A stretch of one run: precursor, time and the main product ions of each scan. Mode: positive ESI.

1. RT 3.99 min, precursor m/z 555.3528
strong (>30%): 552.3019 535.1266 518.9814 514.7730 479.2379 438.0214 437.8173 435.9807 433.0003 415.2459 408.8981 407.9153 389.9657 358.2305 357.0754 347.1735 342.9952 342.2051 334.0194 319.0873 287.1355 225.9597

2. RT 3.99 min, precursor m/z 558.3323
strong (>30%): 539.1434 507.2697 503.1135 463.2534 449.8510 448.9802 446.9141 424.4959 414.8568 391.2042 390.8936 383.4482 376.8279 371.2180 331.1716 287.1458 256.9281 236.0659 222.1565 218.0984 189.0446 177.1167

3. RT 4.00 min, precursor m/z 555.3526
strong (>30%): 544.2870 523.7376 523.2682 507.5004 498.5057 481.2541 469.1427 436.8064 424.4672 416.9326 406.9902 399.0937 390.8923 386.9634 382.9682 371.2417 356.0581 333.1851 310.9361 303.1424 287.1464 286.9051 283.1819 239.1531 236.7991 221.1373 213.1288 177.1188

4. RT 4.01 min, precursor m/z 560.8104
strong (>30%): 560.8105
medium (5-30%): 557.7930 509.2841 500.8425 463.2652 463.0214 461.9990 455.0045 451.4859 420.8663 420.2263 419.2347 417.1344 400.9933 390.8904 385.2252 362.9692 338.2080 334.9749 313.9254 306.0791 303.0921 298.9335 267.0484 223.1636 195.1146

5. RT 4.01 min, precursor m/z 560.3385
strong (>30%): 557.7973 557.2950 539.1335 505.0741 466.0919 455.0605 454.2747 450.8406 423.2144 419.0058 397.7287 394.9084 392.9506 391.2180 391.1893 390.8611 374.6588 367.8351 354.9715 331.2113 325.1961 325.1013 309.1841 305.0169 304.9116 304.8953 291.1523 288.1619

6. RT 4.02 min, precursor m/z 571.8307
strong (>30%): 551.3063 544.8831 499.0170 494.9461 438.0281 412.8552 408.8825 349.1813 310.9070 290.8737 287.1428 266.9315 223.0281 221.1367 177.1582 177.1090
medium (5-30%): 523.3318 507.5097 498.9391 487.1434 474.9713 458.8168 419.2322 411.1017 373.1334 342.9840 327.2059 253.0163

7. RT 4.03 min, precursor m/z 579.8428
strong (>30%): 539.0216 537.2141 527.1777 525.8685 489.4913 487.0452 479.2512 459.2704 456.8534 447.9884 447.1812 444.1327 428.9427 421.2398 408.1346 385.9656 372.9063 368.8391 367.8491 283.1716 276.9209 265.0752 221.1406 201.1227

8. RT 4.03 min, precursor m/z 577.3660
strong (>30%): 541.1257 537.3069 527.2534 498.0857 495.0327 474.2755 467.1148 461.1353 459.2801 429.3433 420.2300 418.9954 401.0461 392.8767 371.2340 350.1853 347.1762 341.0208 337.1201 316.9536 309.1923 299.2709 256.9557 240.0807 221.1364 210.1131 195.1211 177.1137

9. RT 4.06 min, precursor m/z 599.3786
strong (>30%): 549.3127 512.9646 511.1621 504.9263 487.6721 441.2977 437.9098 436.9210 404.4916 380.9775 358.8758 331.1748 313.3821 265.1675 221.1382 215.0842 210.1219 199.1192 188.1045 166.0861

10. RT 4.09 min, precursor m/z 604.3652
strong (>30%): 602.3341 601.8221 588.7972 573.8836 545.0101 537.2910 500.8396 498.4904 467.0468 465.2541 445.0247 439.0928 420.0017 370.8005 365.1397 349.1715 336.1111 319.1676 309.1928 309.0111 299.0356 297.0329 296.9312 266.8009 240.1479 239.1576 221.1397 190.1203

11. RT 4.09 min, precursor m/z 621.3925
strong (>30%): 177.1116
medium (5-30%): 614.3438 595.3223 567.3004 545.8712 533.1365 514.9620 507.5099 503.3249 488.9067 483.2817 476.0241 473.0489 458.8721 444.8398 441.2785 437.2428 435.2273 393.2104 377.0018 327.2005 311.2040 309.1853 222.1410 202.1130 175.1013

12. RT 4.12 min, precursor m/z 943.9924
strong (>30%): 943.9889
medium (5-30%): 902.0474 851.0984 747.6370 745.8433 719.6835 708.9034 704.2563 680.6766 667.8715 605.7544 528.8690 507.9969 442.4868 433.4824 426.4902 414.4682 403.8511 400.9976 394.9397 349.1984
weak (<5%): 875.1832 824.8444 760.8638 705.8730 690.6479 657.9712 620.7868

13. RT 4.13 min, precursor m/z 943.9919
strong (>30%): 943.9932
medium (5-30%): 925.9256 902.0793 902.0110 754.7266 743.0983 698.1321 685.9464 646.6414 504.7883 452.0001 451.4763 438.3895 433.4953 355.1349 279.1009
weak (<5%): 922.0204 872.5176 868.0311 831.4975 749.7433 743.7553 699.9482 626.2512 574.6489 543.6389 473.2227 443.0158

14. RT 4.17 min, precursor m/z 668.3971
strong (>30%): 657.3723 631.0450 599.5112 569.7676 567.9854 559.9344 538.8828 537.1356 531.3402 496.0495 495.2199 492.9996 454.8377 448.9266 441.2760 375.9074 369.1542 367.0076 353.2198 310.1917 284.1406 266.1617 239.1457 221.1436 219.1207 178.1156

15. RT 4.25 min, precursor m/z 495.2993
strong (>30%): 481.9270 469.2449 463.2518 446.2421 437.2343 435.2156 431.0610 421.0945 404.8473 402.2033 393.8356 391.1871 347.1680 331.1728 308.8910 259.1215

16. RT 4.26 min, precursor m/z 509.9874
strong (>30%): 482.2885 481.4852 414.4789 368.9718 308.8325 306.1568 200.0972 183.1134

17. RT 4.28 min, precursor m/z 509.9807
strong (>30%): 504.7775 482.2575 481.2758 451.4972 449.0378 437.1819 431.8914 424.4843 416.1662 415.1469 393.2121 376.4647 355.0140 226.0825 221.1371 195.1246

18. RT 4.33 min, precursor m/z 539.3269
strong (>30%): 530.2870 525.6483 525.2807 481.4059 480.9787 437.2197 435.2104 433.4749 375.2179 350.4115 331.1737 306.1437 287.1466 210.1145

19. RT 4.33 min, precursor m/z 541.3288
strong (>30%): 525.2852 523.2695 512.9871 504.7683 498.9958 490.9267 490.2550 479.2398 470.9370 469.7559 451.0949 439.2360 433.4891 424.4749 404.7343 394.2012 393.2001 351.1954 283.1851

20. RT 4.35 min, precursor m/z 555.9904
strong (>30%): 540.9515 525.2938 482.9263 480.4995 437.2352 430.0668 406.0353 364.9886 358.1733 240.9973 190.1228 178.1130 177.1260

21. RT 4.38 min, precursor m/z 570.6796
strong (>30%): 555.9793 551.0933 541.0662 540.8711 451.9900 448.9696 393.2095 376.3936 375.2337 353.2144 351.0885 309.1930 251.1348 221.1364 220.1280 218.1037 199.0966 188.1087 179.1256 177.1078

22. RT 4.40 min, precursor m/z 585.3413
strong (>30%): 567.2958 552.3026 551.3303 479.5121 469.8059 466.9162 407.0577 382.8488 350.6890 332.9748 331.1715 283.1690 239.1809 221.1348 211.1216 199.0958 188.1008

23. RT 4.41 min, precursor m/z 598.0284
strong (>30%): 595.3359 561.3051 547.3383 530.2830 525.3019 516.2780 484.9776 473.0246 459.1411 448.9337 419.2255 394.2104 391.1932 327.1930 287.1462 263.1447 221.1436 219.1185 177.1197

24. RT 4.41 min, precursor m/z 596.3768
strong (>30%): 592.6597 592.4045 525.3240 492.9897 489.9402 481.2599 463.7442 461.1079 441.2701 439.4899 391.2076 389.9035 375.0327 306.1498 303.1532 281.1543 265.1540 263.1924 221.1302 218.0943 210.1205 188.1074 177.1100

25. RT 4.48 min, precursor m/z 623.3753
strong (>30%): 616.0424 604.5485 577.9581 548.9349 521.9571 514.9502 509.5780 482.0717 476.0184 459.9562 441.0774 417.0727 415.2652 411.3544 407.9409 401.0142 382.9195 381.1251 351.8361 338.8628 325.0337 278.0760 269.9346 243.0225 236.9043 226.8899 221.1393 191.1163

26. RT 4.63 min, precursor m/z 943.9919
strong (>30%): 943.9926
medium (5-30%): 941.5240 902.0267 891.0567 876.5336 874.9346 863.4583 799.0749 789.9462 768.9709 749.9757 747.8840 730.5175 722.8068 716.9604 690.8414 689.9230 676.9116 675.8653 652.6125 546.9725 407.8531 378.9699 378.8712 360.8478 344.7752 336.8907 320.0280

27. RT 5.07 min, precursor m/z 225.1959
strong (>30%): 225.1962
medium (5-30%): 195.0872 193.0922

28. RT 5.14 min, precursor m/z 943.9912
strong (>30%): 943.9901
medium (5-30%): 927.9039 901.9968 879.4990 775.6139 761.8292 738.9067 734.3864 692.9794 691.8089 666.8766 597.3807 459.9241 451.4940 449.0838 441.9543 441.0982 439.3625 426.4613 395.1714 377.9814 368.6549 352.9980 321.1066 238.1269 236.8714 234.0260 205.1589

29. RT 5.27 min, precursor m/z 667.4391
strong (>30%): 667.4346
medium (5-30%): 594.9664 594.6213 567.3963 555.3612 553.0016 550.8892 543.0678 542.7912 537.0234 525.0249 519.3602 508.3551 490.7246 481.4427 460.2086 431.4876 407.2805 391.1884 362.9612 356.0276 346.0240 322.2402 236.2185 235.2147 218.0954 200.0347 188.0998

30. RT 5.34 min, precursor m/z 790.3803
strong (>30%): 409.1609 387.1796 267.1217
medium (5-30%): 389.1831 388.1829 268.1262
weak (<5%): 405.2187

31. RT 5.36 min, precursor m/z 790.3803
strong (>30%): 409.1628 387.1775
medium (5-30%): 599.6324 533.5857 512.4582 488.4822 389.1996 388.1825 267.1239
weak (<5%): 649.0092 641.0951 609.1340 576.9715 573.9513 538.6992 523.1514 502.9816 483.1033 425.1215 416.0503 410.1576 351.2438 327.0175 281.0977 268.1331 263.0843 262.9529 190.0030

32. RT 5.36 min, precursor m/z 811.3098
strong (>30%): 425.1347
medium (5-30%): 427.1367 426.1342 425.3064 221.0853 183.0022
weak (<5%): 762.7396 655.1644 642.0474 613.0518 611.8319 575.1949 569.0411 565.2115 534.9236 533.4064 504.1060 442.9800 428.1477 427.0688 426.2234 423.2220 409.1792 399.2405 324.1273 305.9641 295.1407 191.0051

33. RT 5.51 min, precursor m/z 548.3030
strong (>30%): 423.2184
medium (5-30%): 453.9509 424.4734 424.2205 413.2563 412.9867 398.9425 386.4722 373.1527 368.8358 350.9373 350.1865 349.0694 341.2337 330.1585 303.1392 297.2361 272.9420 268.1098 241.0008 238.1121 237.0928 225.1007 214.8778 200.1320 199.1250 197.0876 194.0093

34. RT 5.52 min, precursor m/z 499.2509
strong (>30%): 499.2530
medium (5-30%): 316.9577 224.0787
weak (<5%): 497.2732 496.3791 459.0822 455.9044 437.0255 430.9477 419.0834 403.0938 381.9871 379.9336 347.6782 343.1112 343.0279 342.1615 334.9177 292.0327 291.9004 284.9501 251.0881 243.0325 210.0712

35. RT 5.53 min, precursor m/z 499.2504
strong (>30%): 499.2519
medium (5-30%): 496.2361 461.1722 440.8352 422.8966 413.9387 395.0377 387.1745 358.8384 352.8206 352.6774 342.9051 339.1811 318.1898 277.1797 264.0662 253.0955 237.9534 216.9066
weak (<5%): 457.3264 369.1138 311.0554 308.9432

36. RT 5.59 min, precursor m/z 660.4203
strong (>30%): 412.2395 394.2314 325.2088 307.2041 279.2038 256.1958
medium (5-30%): 552.0469 541.1759 529.3191 524.7457 497.0351 451.0514 441.1743 395.2336 384.2465 375.9726 366.2393 311.1638 308.2034 259.2590 257.1971 257.1286 256.1515 238.1847 231.1677 210.1147 208.8877 185.0230

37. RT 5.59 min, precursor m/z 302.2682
strong (>30%): 228.2298
medium (5-30%): 286.2808 286.0999 285.1763 267.0653 261.1681 255.2287 250.9383 240.8559 229.2323 224.8381 223.0585 206.0049 200.1344 195.0749 186.9843
weak (<5%): 237.0302

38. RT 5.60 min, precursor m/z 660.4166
strong (>30%): 307.2014 256.1893 231.1706
medium (5-30%): 622.9852 497.1400 430.0162 422.1761 412.2400 406.8863 403.2621 395.2388 394.2295 394.1720 391.9314 384.0464 377.0584 376.2233 350.2096 325.2137 325.1731 274.1469 257.1897 257.1378 256.1234 240.1065 228.1931 222.0950 208.2285

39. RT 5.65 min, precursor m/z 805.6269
strong (>30%): 404.3143 403.3171 385.3036
medium (5-30%): 781.9980 599.6434 567.3015 528.0831 527.0638 515.1387 503.8680 449.1889 447.2774 445.9122 405.3286 387.3144 386.2852 369.2839 349.2766 340.2828
weak (<5%): 682.9767 596.2599 533.1861 527.3093 518.9481 456.0070 367.2960 363.1346 223.1815

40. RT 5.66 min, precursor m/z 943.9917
strong (>30%): 943.9868
medium (5-30%): 830.0051 795.4971 790.3716 764.1085 742.4114 741.7192 676.1495 674.5312 651.0367 626.9129 622.2177 583.5181 578.2954 574.5120 549.8824 540.9940 511.7231 504.0143 500.2167 451.0996 404.2160 403.1592 387.0399 383.1222 366.9444 323.0121 315.0851

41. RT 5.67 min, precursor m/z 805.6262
strong (>30%): 403.3125
medium (5-30%): 781.0802 771.2656 723.5168 687.2819 640.8516 633.2486 543.3966 536.8754 527.9713 510.2721 509.9529 491.0725 482.0547 465.2875 464.6901 439.9526 422.8513 404.3188 399.1925 394.2270 385.2995 343.0680 335.6793 302.0753 276.9683 266.2089 185.0618

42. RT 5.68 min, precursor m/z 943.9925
strong (>30%): 943.9882
medium (5-30%): 921.9766 902.0286 848.2396 845.9376 827.1237 793.2284 723.2549 714.4563 685.3024 681.0450 670.8230 664.2731 651.1562 643.9368 590.9972 545.0511 538.8588 523.0547 520.9932 502.9159 494.3666 451.9971 427.1562 424.9697 417.1884 383.1207 248.0258

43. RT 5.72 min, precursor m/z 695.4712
strong (>30%): 695.4666 582.3932 409.1764
medium (5-30%): 664.4055 578.2977 565.3815 564.3722 551.1714 532.9252 518.9395 482.4889 477.2015 469.1191 467.2329 457.1847 432.2766 424.2115 421.2718 399.0595 397.2878 387.3135 350.2794 329.1514 311.2636 300.2119 264.1918 231.0717 220.9926

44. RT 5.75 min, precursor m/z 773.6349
strong (>30%): 387.3217 369.3093
medium (5-30%): 388.3250 370.3094 352.3046 351.2997
weak (<5%): 371.3162 333.2902

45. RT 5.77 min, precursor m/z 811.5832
strong (>30%): 581.3607 351.1354 327.1353
medium (5-30%): 794.5821 793.5642 691.2971 637.3706 592.3625 582.3738 557.3573 539.3470 529.2530 508.7675 409.2996 406.9867 389.1517 387.3294 370.3155 369.3165 369.1432 362.0619 352.1318 351.3037 345.1465 333.2934 328.1428 326.0068 325.1552

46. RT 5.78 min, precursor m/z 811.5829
strong (>30%): 794.5776 793.5735 581.3574 409.3058 351.1358 327.1358
medium (5-30%): 807.9879 796.5645 795.5885 705.2861 691.2990 662.8151 633.3047 582.3600 559.3671 539.3313 528.2540 437.1993 432.2740 407.2648 387.3314 369.3091 369.1441 355.1214 352.1403 351.2998 325.1472 231.0734

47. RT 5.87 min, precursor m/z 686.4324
strong (>30%): 438.2556 420.2556 351.2299 282.2078 256.1306 254.2097 231.1671
medium (5-30%): 684.3510 512.3690 498.4160 491.3590 488.2599 470.2570 452.2469 441.2849 439.2617 410.2680 402.2444 382.0341 357.0092 352.2400 333.2146 319.2097 294.1379 283.2061 274.1408 258.1063 240.0935

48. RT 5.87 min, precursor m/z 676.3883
strong (>30%): 676.3945
medium (5-30%): 658.3645 613.2131 593.2779 577.3183 565.3013 563.3173 538.7786 537.0876 522.1222 480.7296 476.0432 445.0672 439.2632 388.2257 384.1957 341.9130 321.2082 318.2513 285.1053 262.2249 243.2185 240.1694 224.9345 221.0765 207.1047 204.0170 163.1488

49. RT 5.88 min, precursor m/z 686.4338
strong (>30%): 438.2623 420.2509 351.2259 333.2163 282.2061 264.1925 254.2097 231.1700
medium (5-30%): 537.3238 519.3254 491.3111 456.2725 428.2781 421.2485 405.2357 402.2353 392.2570 352.2369 348.9704 334.1501 318.2038 305.2188 283.2136 274.1359 256.1301 228.1320 211.1017 194.0932

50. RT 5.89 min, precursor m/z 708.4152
strong (>30%): 708.4124
medium (5-30%): 596.3290 595.3287 577.3232 496.2702
weak (<5%): 706.4023 690.4094 680.3489 679.4780 670.8282 668.2144 664.3951 625.0746 597.3275 565.6602 551.3185 549.3238 547.2948 522.5862 495.7610 475.1438 440.2697 437.2067 406.1365 369.1608 365.0424 272.1659 245.2262

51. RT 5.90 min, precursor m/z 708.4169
strong (>30%): 708.4121
medium (5-30%): 596.3283 595.3217 496.2526 282.2050 271.1659
weak (<5%): 691.4620 680.3683 664.3798 626.9865 621.0338 602.6782 597.3384 587.2952 573.0256 572.2984 506.1720 503.0284 476.0381 475.1340 438.1936 429.0392 409.1750 391.2061 338.6545 330.7839 304.1927 225.0956

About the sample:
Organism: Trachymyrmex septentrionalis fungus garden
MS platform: maXis
Method: C18 reversed phase, ESI, maXis Q-TOF
Material: fungus garden
Extract: dichloromethane/methanol
Title: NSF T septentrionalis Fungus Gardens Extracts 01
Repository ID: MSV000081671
